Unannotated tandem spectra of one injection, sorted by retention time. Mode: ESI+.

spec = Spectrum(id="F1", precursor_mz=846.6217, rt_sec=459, mz=np.array([184.0727, 661.6117, 788.6149, 846.6266]), intensity=np.array([7, 100, 77, 74]))

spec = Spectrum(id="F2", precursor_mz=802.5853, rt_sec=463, mz=np.array([184.0731, 264.2686, 265.2722, 339.2896, 341.3049, 603.5901, 604.5953, 605.5493, 621.6000, 622.6052, 623.5634, 640.6209, 759.5325, 784.6588]), intensity=np.array([17, 6, 6, 7, 8, 8, 23, 19, 10, 30, 6, 10, 5, 100]))

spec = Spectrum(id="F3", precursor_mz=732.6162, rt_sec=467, mz=np.array([308.3020, 309.3018, 339.2902, 340.2935, 341.2966, 392.2932, 393.2971, 394.2995, 463.3018, 464.3030, 589.5551, 590.5588, 591.5628, 714.5715]), intensity=np.array([6, 4, 71, 100, 66, 38, 61, 39, 9, 7, 5, 10, 62, 11]))

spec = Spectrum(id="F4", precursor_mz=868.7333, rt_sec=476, mz=np.array([59.0631, 184.0729, 264.2680, 612.6090, 630.6163, 648.6285, 792.6700, 810.6812, 865.9582, 868.7331]), intensity=np.array([3, 1, 3, 3, 12, 2, 27, 9, 1, 100]))

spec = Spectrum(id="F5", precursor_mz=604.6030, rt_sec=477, mz=np.array([252.2668, 264.2668, 282.2795, 340.3489, 340.3687, 574.5652, 574.6033, 586.5408, 586.5938, 604.5958]), intensity=np.array([3, 45, 6, 1, 1, 1, 2, 1, 10, 100]))

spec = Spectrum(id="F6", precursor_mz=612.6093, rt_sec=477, mz=np.array([239.2381, 257.2510, 264.2670, 265.2540, 313.2735, 339.2892, 577.5186, 595.5303]), intensity=np.array([2, 1, 8, 2, 53, 57, 100, 11]))

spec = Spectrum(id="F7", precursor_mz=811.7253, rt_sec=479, mz=np.array([184.0730, 262.2519, 264.2681, 265.2716, 601.6132, 612.6025, 613.6091, 615.6236, 630.6161, 631.6202, 649.6321, 752.5875, 792.6660, 793.6716]), intensity=np.array([2, 1, 13, 8, 2, 3, 14, 3, 8, 44, 7, 2, 2, 100]))

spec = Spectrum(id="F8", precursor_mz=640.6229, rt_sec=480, mz=np.array([266.2769, 266.2941, 284.3009, 339.2895, 340.2894, 341.2988, 356.3512, 604.5299, 604.5603, 604.6006, 605.5385, 622.6108, 623.5662, 640.6178]), intensity=np.array([2, 2, 1, 11, 21, 16, 3, 2, 2, 3, 35, 42, 4, 100]))

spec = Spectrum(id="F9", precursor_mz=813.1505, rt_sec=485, mz=np.array([184.0730, 266.2841, 284.2941, 302.3051, 366.3757, 614.6190, 632.6332, 633.6362, 650.6440, 651.6477, 794.6771, 795.6767]), intensity=np.array([10, 2, 6, 2, 1, 5, 79, 9, 100, 19, 7, 1]))

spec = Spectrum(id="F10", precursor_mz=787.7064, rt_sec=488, mz=np.array([184.0729, 284.2930, 606.6173, 607.6199, 624.6291, 625.6320, 769.6644]), intensity=np.array([100, 3, 10, 52, 16, 97, 7]))

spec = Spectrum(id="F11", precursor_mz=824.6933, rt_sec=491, mz=np.array([252.2687, 264.2687, 278.2845, 282.2814, 614.6252, 626.6235, 628.6404, 641.6033, 644.6341, 662.6490, 683.5941, 765.5947, 806.6882, 824.6860]), intensity=np.array([1, 15, 3, 2, 2, 13, 2, 3, 41, 6, 7, 7, 100, 84]))

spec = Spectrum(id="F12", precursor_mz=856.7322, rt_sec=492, mz=np.array([264.2678, 339.2874, 395.3535, 600.6021, 618.6193, 658.6387, 659.6025, 676.6561, 677.6146, 694.6643, 780.6682, 798.6833, 838.6977, 856.7341]), intensity=np.array([2, 2, 2, 1, 5, 3, 3, 4, 1, 3, 18, 5, 15, 100]))

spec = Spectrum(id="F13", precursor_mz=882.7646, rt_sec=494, mz=np.array([59.0620, 421.3781, 626.6072, 632.6302, 644.6335, 685.6074, 703.6234, 806.6909, 823.5494, 824.6608, 824.6971, 847.6588, 852.6547, 868.6899]), intensity=np.array([9, 6, 5, 5, 34, 13, 8, 100, 7, 9, 29, 6, 5, 7]))

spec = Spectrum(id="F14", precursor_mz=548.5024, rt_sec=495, mz=np.array([107.0484, 121.0639, 149.0598, 163.1101, 167.0707, 219.1788, 359.3324, 419.3516, 475.4179, 531.4774, 548.4972]), intensity=np.array([13, 2, 34, 6, 16, 5, 2, 84, 100, 21, 88]))

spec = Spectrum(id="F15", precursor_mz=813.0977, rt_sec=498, mz=np.array([184.0729, 252.2685, 264.2683, 265.2716, 282.2791, 368.3893, 602.6212, 614.6216, 616.6387, 632.6329, 633.6370, 650.6428, 794.6859, 795.6846]), intensity=np.array([2, 3, 31, 1, 4, 1, 2, 15, 3, 55, 2, 14, 100, 5]))

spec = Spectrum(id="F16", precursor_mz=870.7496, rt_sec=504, mz=np.array([59.0631, 184.0731, 264.2679, 614.6174, 632.6325, 650.6420, 794.6854, 812.6954, 867.9686, 870.7455]), intensity=np.array([3, 2, 3, 3, 14, 2, 31, 9, 1, 100]))

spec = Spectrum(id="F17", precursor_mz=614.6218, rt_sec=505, mz=np.array([239.2408, 257.2528, 264.2685, 313.2751, 327.2872, 341.3054, 368.3903, 579.5314, 597.5301, 597.5649, 614.6228]), intensity=np.array([1, 1, 63, 25, 4, 25, 1, 66, 2, 3, 100]))

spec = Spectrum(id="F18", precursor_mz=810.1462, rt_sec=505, mz=np.array([184.0771, 264.2587, 390.2779, 392.2908, 417.3286, 419.3547, 421.3546, 630.6487, 669.6165, 750.5894, 792.6719, 792.6900]), intensity=np.array([9, 22, 40, 40, 14, 100, 41, 59, 39, 37, 46, 28]))

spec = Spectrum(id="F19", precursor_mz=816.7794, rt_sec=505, mz=np.array([86.0975, 125.0003, 184.0730, 185.0754, 615.6270, 636.6502, 739.6186, 798.6962, 814.0977]), intensity=np.array([2, 6, 100, 40, 2, 2, 2, 28, 12]))

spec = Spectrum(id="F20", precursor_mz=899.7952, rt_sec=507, mz=np.array([184.0737, 264.2754, 614.6260, 632.6376, 650.6652, 713.6252, 714.6320, 714.6606, 794.6895, 812.7031, 839.6801, 839.7068, 841.7151, 899.7933]), intensity=np.array([11, 3, 3, 5, 3, 2, 7, 6, 30, 18, 10, 5, 69, 100]))

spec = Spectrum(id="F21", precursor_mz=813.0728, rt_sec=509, mz=np.array([184.0729, 252.2678, 264.2682, 282.2785, 368.3892, 602.6210, 614.6218, 616.6382, 632.6333, 650.6429, 794.6851, 795.6898]), intensity=np.array([1, 2, 25, 3, 1, 2, 14, 2, 47, 7, 100, 3]))

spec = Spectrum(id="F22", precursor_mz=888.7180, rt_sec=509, mz=np.array([184.0731, 661.6048, 689.6345, 703.6605, 815.6981, 830.6614]), intensity=np.array([7, 1, 2, 12, 1, 100]))

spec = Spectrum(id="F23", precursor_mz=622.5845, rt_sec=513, mz=np.array([249.2533, 252.2714, 264.2669, 266.2725, 266.2859, 282.2824, 337.2786, 339.2923, 586.6016, 604.5992]), intensity=np.array([1, 5, 34, 1, 4, 5, 10, 70, 3, 100]))

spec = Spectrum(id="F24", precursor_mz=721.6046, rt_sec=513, mz=np.array([59.0621, 184.0774, 282.2737, 341.3178, 606.5325, 606.5601, 704.4958, 721.6009]), intensity=np.array([18, 5, 3, 3, 8, 7, 1, 100]))

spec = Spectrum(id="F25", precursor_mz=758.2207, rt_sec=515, mz=np.array([147.0615, 184.0714, 207.0311, 221.0806, 281.0505, 295.1026, 326.9795, 341.0203, 355.0716, 415.0371, 420.3171, 429.0890, 503.1089, 758.2167]), intensity=np.array([1, 1, 2, 2, 11, 2, 1, 5, 6, 6, 1, 4, 11, 100]))

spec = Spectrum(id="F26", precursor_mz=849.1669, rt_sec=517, mz=np.array([184.0732, 185.0739, 186.0765, 562.4162, 646.6509, 663.6287, 813.6714, 830.6950, 845.6954, 849.1570]), intensity=np.array([33, 16, 11, 14, 7, 10, 5, 8, 6, 100]))

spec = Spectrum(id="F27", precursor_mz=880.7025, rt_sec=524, mz=np.array([184.0731, 589.4855, 733.6117, 739.6562, 807.5875, 821.5948, 844.6779, 845.7134, 857.5986, 863.7061, 866.6599, 867.6636, 868.6660, 880.6941]), intensity=np.array([4, 1, 1, 3, 1, 1, 9, 1, 1, 1, 12, 5, 2, 100]))

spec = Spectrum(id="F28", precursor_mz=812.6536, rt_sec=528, mz=np.array([184.0728, 264.2694, 390.2752, 392.2913, 395.3510, 421.3671, 423.3820, 614.6230, 627.5342, 632.6324, 650.6445, 671.6339, 794.6835, 812.6580]), intensity=np.array([2, 5, 4, 5, 1, 10, 11, 3, 2, 11, 3, 7, 30, 100]))

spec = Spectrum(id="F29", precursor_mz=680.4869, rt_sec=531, mz=np.array([439.2033, 495.2654, 551.3282, 607.3925, 662.6631, 663.4517, 680.4818]), intensity=np.array([2, 13, 17, 24, 1, 100, 15]))

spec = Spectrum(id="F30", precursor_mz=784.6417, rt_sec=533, mz=np.array([184.0739, 340.3583, 390.2876, 487.3757, 489.4054, 511.4109, 601.5151, 604.5970, 622.6076, 725.4709, 725.5273, 766.6351, 766.6642, 767.6013]), intensity=np.array([49, 20, 23, 14, 21, 11, 13, 59, 17, 21, 21, 50, 100, 14]))

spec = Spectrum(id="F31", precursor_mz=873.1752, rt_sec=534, mz=np.array([124.9997, 184.0725, 185.0750, 186.0772, 687.6232, 870.6962]), intensity=np.array([4, 100, 23, 9, 15, 6]))

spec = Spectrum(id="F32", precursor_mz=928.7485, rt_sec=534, mz=np.array([184.0730, 825.5665, 868.6074, 870.6960, 928.7506]), intensity=np.array([6, 1, 10, 100, 29]))

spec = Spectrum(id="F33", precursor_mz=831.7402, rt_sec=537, mz=np.array([688.4483, 689.6448, 690.6462, 829.0153]), intensity=np.array([1, 15, 100, 1]))

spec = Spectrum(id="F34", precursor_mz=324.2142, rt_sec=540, mz=np.array([57.0388, 59.0512, 113.0589, 149.0239, 155.0880, 205.0774, 205.0911, 279.1081, 279.1596, 307.2481, 324.2166]), intensity=np.array([2, 2, 3, 55, 4, 24, 20, 4, 50, 6, 100]))

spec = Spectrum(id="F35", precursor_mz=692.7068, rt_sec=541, mz=np.array([59.0628, 184.0702, 265.2580, 301.1400, 413.2726, 414.2606, 414.2770, 577.5191, 634.6510, 692.7017]), intensity=np.array([8, 1, 1, 4, 10, 4, 10, 79, 2, 100]))

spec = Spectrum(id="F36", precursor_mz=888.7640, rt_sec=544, mz=np.array([426.4011, 571.4724, 573.4861, 575.5055, 589.4816, 591.5006, 599.5033, 601.5182, 690.6467, 691.6509, 703.6624, 709.6658, 853.7246, 888.7568]), intensity=np.array([7, 6, 8, 8, 7, 6, 9, 8, 6, 21, 8, 6, 64, 100]))

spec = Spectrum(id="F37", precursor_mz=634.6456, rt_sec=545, mz=np.array([266.2850, 284.2962, 368.3893, 599.4980, 616.6445, 616.6836, 617.3993, 634.6492]), intensity=np.array([14, 3, 8, 1, 21, 2, 3, 100]))

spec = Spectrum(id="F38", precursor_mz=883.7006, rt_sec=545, mz=np.array([184.0731, 689.6451, 711.6231, 835.6204, 872.7112, 873.7106, 874.7256, 883.6989]), intensity=np.array([7, 1, 5, 8, 100, 4, 2, 25]))

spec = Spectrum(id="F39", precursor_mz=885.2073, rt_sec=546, mz=np.array([184.0728, 185.0738, 504.3494, 711.6229, 712.6302, 713.6371, 835.6178, 836.6252, 837.6265, 872.7111, 873.7098, 874.7155, 875.7244, 885.1973]), intensity=np.array([36, 4, 4, 5, 10, 4, 5, 14, 8, 41, 100, 81, 35, 62]))

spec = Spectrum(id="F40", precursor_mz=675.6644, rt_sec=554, mz=np.array([360.3523, 640.6279, 658.6385, 675.6664]), intensity=np.array([22, 100, 3, 11]))

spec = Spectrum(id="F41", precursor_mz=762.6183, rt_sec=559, mz=np.array([184.0726, 463.3780, 465.3938, 489.3946, 491.4091, 517.4249, 519.4411, 545.4578, 547.4684, 573.4875, 575.5031, 601.5177, 680.6219, 745.6348]), intensity=np.array([10, 65, 96, 15, 100, 9, 15, 9, 30, 69, 40, 59, 12, 21]))

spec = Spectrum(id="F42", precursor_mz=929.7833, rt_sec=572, mz=np.array([59.0625, 630.4757, 630.5206, 743.6069, 842.6842, 864.5745, 869.6201, 870.7025, 871.6976, 872.7167, 895.7139, 912.7739, 929.7897]), intensity=np.array([2, 1, 1, 1, 2, 1, 2, 1, 15, 2, 1, 2, 100]))

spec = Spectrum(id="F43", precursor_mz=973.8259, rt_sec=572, mz=np.array([184.0736, 468.3778, 790.6656, 872.7114, 873.7059, 873.7380, 886.7236, 886.7931, 888.7384, 913.6155, 914.6575, 914.7097]), intensity=np.array([11, 2, 2, 79, 6, 5, 100, 5, 2, 3, 10, 4]))

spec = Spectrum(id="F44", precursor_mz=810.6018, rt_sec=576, mz=np.array([146.9852, 184.0723, 208.0004, 264.2681, 605.5526, 612.5992, 612.6312, 627.5334, 630.6181, 648.6331, 751.5305, 792.6761, 807.9481, 810.6043]), intensity=np.array([1, 4, 1, 3, 1, 1, 1, 3, 7, 3, 6, 19, 1, 100]))

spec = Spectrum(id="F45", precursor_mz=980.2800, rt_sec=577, mz=np.array([147.0650, 207.0313, 221.0846, 281.0509, 295.1031, 341.0178, 355.0700, 369.1198, 415.0376, 429.0875, 503.1073, 963.2535, 980.2804]), intensity=np.array([1, 1, 3, 7, 2, 3, 8, 1, 1, 11, 10, 2, 100]))

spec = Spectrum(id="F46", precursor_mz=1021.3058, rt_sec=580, mz=np.array([59.0630, 264.2682, 427.2948, 558.5560, 576.5671, 577.5800, 586.6115, 602.5688, 1002.7786, 1002.8660, 1002.9663, 1003.8629, 1003.9034, 1021.3040]), intensity=np.array([1, 9, 2, 4, 14, 3, 1, 2, 2, 100, 2, 17, 5, 46]))

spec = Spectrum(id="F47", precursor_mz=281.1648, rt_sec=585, mz=np.array([65.0383, 93.0323, 121.0279, 122.0291, 122.0370, 123.0339, 149.0230, 150.0261, 151.0281, 205.0865, 206.0886, 207.0915, 281.1628]), intensity=np.array([1, 2, 5, 1, 1, 3, 53, 66, 100, 2, 8, 14, 22]))

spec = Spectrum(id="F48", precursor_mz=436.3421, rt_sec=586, mz=np.array([88.1140, 113.1331, 149.0230, 167.0318, 279.1709, 377.1259, 391.2816, 395.0946, 419.3326, 436.3369]), intensity=np.array([4, 3, 62, 15, 5, 8, 72, 6, 6, 100]))

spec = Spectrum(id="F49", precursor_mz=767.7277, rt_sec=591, mz=np.array([467.4091, 468.4128, 493.4248, 494.4289, 495.4414, 496.4442, 521.4562, 522.4598, 523.4698, 524.4745, 549.4882, 550.4908, 577.5185, 578.5220]), intensity=np.array([30, 42, 56, 100, 23, 41, 26, 56, 7, 16, 18, 45, 24, 75]))

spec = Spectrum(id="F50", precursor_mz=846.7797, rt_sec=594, mz=np.array([184.0726, 546.4588, 547.4686, 548.4742, 549.4785, 573.4857, 574.4905, 575.4935, 600.5041, 601.5104, 602.5208, 603.5251, 661.6075, 829.7183]), intensity=np.array([8, 7, 23, 51, 52, 29, 86, 100, 7, 10, 4, 6, 10, 33]))

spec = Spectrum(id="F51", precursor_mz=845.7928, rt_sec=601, mz=np.array([546.4611, 547.4724, 548.4752, 549.4882, 550.4910, 571.4728, 572.4758, 573.4880, 574.4911, 575.5038, 576.5070, 600.5070, 602.5229, 828.7166]), intensity=np.array([35, 42, 72, 42, 74, 42, 82, 50, 100, 21, 44, 47, 30, 73]))

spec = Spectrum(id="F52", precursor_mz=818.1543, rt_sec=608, mz=np.array([184.0738, 185.0741, 186.0768, 519.4238, 545.4460, 547.4780, 549.4788, 549.5118, 551.4975, 573.5015, 575.4947, 633.5575, 760.5772, 760.6025]), intensity=np.array([100, 14, 13, 5, 14, 45, 5, 5, 20, 11, 7, 23, 5, 8]))

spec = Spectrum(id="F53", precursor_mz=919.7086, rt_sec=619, mz=np.array([88.1135, 89.1164, 575.4937, 578.5225, 612.8907, 613.8898, 614.8927, 615.8951, 916.9043, 919.7130]), intensity=np.array([25, 2, 1, 1, 1, 13, 24, 2, 1, 100]))

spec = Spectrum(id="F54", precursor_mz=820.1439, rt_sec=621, mz=np.array([184.0747, 523.4574, 547.4614, 547.4808, 548.4693, 549.4858, 574.4857, 574.5035, 575.5134, 577.5230]), intensity=np.array([29, 20, 30, 67, 27, 100, 74, 14, 27, 14]))

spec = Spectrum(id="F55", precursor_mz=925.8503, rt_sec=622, mz=np.array([575.5037, 576.5058, 577.5181, 578.5212, 601.5184, 602.5215, 603.5344, 604.5369, 625.5188, 626.5221, 628.5375, 651.5331, 652.5374, 908.7778]), intensity=np.array([17, 26, 21, 34, 16, 31, 50, 83, 42, 84, 31, 22, 49, 100]))

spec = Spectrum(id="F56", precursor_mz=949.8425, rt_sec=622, mz=np.array([311.2365, 312.2400, 602.5218, 603.5321, 604.5364, 627.5352, 628.5363, 647.5026, 648.5083, 649.5189, 650.5164, 651.5280, 652.5291, 932.7791]), intensity=np.array([5, 3, 4, 57, 100, 3, 5, 4, 12, 13, 32, 5, 9, 30]))

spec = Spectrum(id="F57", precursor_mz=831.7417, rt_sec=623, mz=np.array([184.0743, 239.2287, 313.2716, 501.4702, 549.4851, 551.5058, 575.4967, 577.5241, 603.5411, 669.6708, 690.6443, 813.7025, 813.7273, 831.7408]), intensity=np.array([1, 1, 3, 1, 19, 27, 52, 18, 4, 1, 7, 1, 4, 100]))

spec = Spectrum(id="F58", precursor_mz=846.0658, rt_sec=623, mz=np.array([184.0714, 185.0755, 547.4713, 548.4761, 549.4898, 573.4854, 574.4868, 575.5074, 577.5160, 660.6198, 661.6008, 661.6290, 704.6583, 828.7266]), intensity=np.array([100, 9, 8, 12, 12, 15, 12, 13, 7, 5, 16, 12, 9, 9]))

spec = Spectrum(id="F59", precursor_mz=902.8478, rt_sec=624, mz=np.array([263.2360, 265.2516, 339.2885, 340.2929, 576.5044, 601.5182, 602.5214, 603.5247, 604.5368, 605.5399, 631.5535, 867.7733, 885.7806, 899.9280]), intensity=np.array([3, 3, 3, 3, 2, 45, 94, 100, 61, 63, 3, 6, 43, 4]))

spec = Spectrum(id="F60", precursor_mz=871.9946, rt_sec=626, mz=np.array([184.0728, 185.0783, 313.2717, 573.4900, 574.4844, 575.4888, 598.4888, 599.4979, 599.5239, 600.4958, 686.6163, 687.6061, 854.7523, 868.9553]), intensity=np.array([100, 16, 6, 14, 25, 16, 12, 6, 5, 10, 9, 9, 22, 15]))

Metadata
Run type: pooled QC
Title: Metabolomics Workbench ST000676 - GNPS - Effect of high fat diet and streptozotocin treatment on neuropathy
